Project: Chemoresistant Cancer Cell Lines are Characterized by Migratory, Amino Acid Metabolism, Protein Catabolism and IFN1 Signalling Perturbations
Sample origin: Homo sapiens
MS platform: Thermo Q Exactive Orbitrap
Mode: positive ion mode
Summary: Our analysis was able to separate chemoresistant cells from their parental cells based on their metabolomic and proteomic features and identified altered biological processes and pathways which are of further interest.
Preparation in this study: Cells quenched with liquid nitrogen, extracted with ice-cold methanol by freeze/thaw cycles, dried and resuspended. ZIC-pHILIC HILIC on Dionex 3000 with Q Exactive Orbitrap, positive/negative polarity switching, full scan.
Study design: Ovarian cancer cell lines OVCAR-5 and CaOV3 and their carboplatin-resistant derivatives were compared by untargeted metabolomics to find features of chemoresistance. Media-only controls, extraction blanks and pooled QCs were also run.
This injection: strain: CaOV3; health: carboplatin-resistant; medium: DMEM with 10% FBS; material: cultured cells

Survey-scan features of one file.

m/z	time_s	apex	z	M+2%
398.840	872	8.8e6	-	-
668.825	872	6.1e6	-	-
584.842	872	6.0e6	1	-
225.035	873	6.2e6	1	-
376.859	873	6.0e6	-	-
178.059	874	1.4e7	1	-
500.860	875	1.0e7	1	33
294.873	875	7.0e6	-	-
156.077	876	3.8e7	1	-
292.876	876	2.3e7	-	-
270.895	876	1.2e7	-	-
438.860	876	6.5e6	-	-
332.895	876	5.7e6	-	-
226.905	877	2.3e7	-	-
228.902	879	7.4e6	-	-
120.066	882	3.4e7	1	-
164.030	882	1.8e7	1	-
90.055	883	1.7e7	1	-
352.055	885	1.2e7	1	-
374.037	885	1.2e7	1	-
228.037	885	5.8e6	-	-
308.091	886	2.5e7	1	4
146.093	886	2.4e7	1	-
330.073	886	1.8e7	1	4
184.074	888	2.0e8	1	-
186.912	889	1.8e7	-	-
286.860	891	7.0e6	-	-
284.863	892	1.1e7	-	-
350.835	894	8.0e6	-	-
475.326	895	2.5e7	-	-
188.909	895	6.0e6	-	-
206.055	896	1.6e8	1	1
244.871	896	1.6e7	-	-
386.119	896	1.5e7	1	-
249.157	896	1.2e7	-	-
328.853	896	6.1e6	-	-
203.053	897	1.4e8	1	1
234.077	897	1.8e7	1	5
246.868	897	1.0e7	-	-
701.493	898	1.2e7	-	-
244.079	898	8.8e6	1	-
105.043	900	5.7e6	-	-
320.967	901	6.4e6	-	-
318.970	902	9.3e6	-	-
198.038	902	8.5e6	1	-
169.059	904	1.8e8	1	1
151.048	904	1.1e7	1	-
213.022	904	8.4e6	-	-
152.032	904	7.9e6	-	-
270.981	904	6.5e6	-	-
147.077	905	2.6e8	1	1
130.050	905	1.0e8	1	1
191.040	906	5.1e7	1	-
248.999	906	1.4e7	1	29
306.958	906	7.4e6	-	-
146.118	907	8.7e6	1	-
148.061	912	3.8e7	1	-
192.025	912	2.0e7	1	-
271.965	913	1.5e7	-	-
249.983	913	6.7e6	-	-
329.924	913	5.6e6	-	-
214.006	914	1.7e7	1	-
90.055	914	7.2e6	-	-
130.159	916	8.1e6	1	-
122.071	917	9.1e7	1	-
144.048	917	3.0e7	-	-
140.082	917	2.4e7	-	-
139.098	917	1.8e7	-	-
302.829	917	1.2e7	-	-
285.241	917	1.1e7	2	-
163.098	917	1.1e7	-	-
362.785	917	5.8e6	-	-
265.112	918	2.4e8	1	4
120.941	918	1.6e7	-	-
304.826	918	1.2e7	-	-
294.816	918	7.5e6	-	-
104.107	919	7.2e8	1	-
178.899	919	2.1e7	-	-
238.855	919	1.5e7	-	-
180.896	919	1.5e7	-	-
236.858	919	1.4e7	-	-
296.813	919	9.2e6	-	-
152.071	919	8.1e6	-	-
490.653	921	9.8e6	-	-
492.650	921	7.1e6	-	-
137.071	922	1.0e9	1	-
198.862	922	3.5e7	-	-
314.779	922	3.0e7	-	-
312.782	922	2.1e7	-	-
316.776	922	2.0e7	-	-
432.694	922	1.5e7	-	-
374.735	922	1.4e7	-	-
370.741	922	9.8e6	-	-
434.691	922	8.8e6	-	-
138.068	922	7.6e6	-	-
428.700	922	6.7e6	-	-
196.865	923	3.5e7	-	-
372.738	923	1.7e7	-	-
200.859	923	1.2e7	-	-
488.656	923	7.9e6	-	-
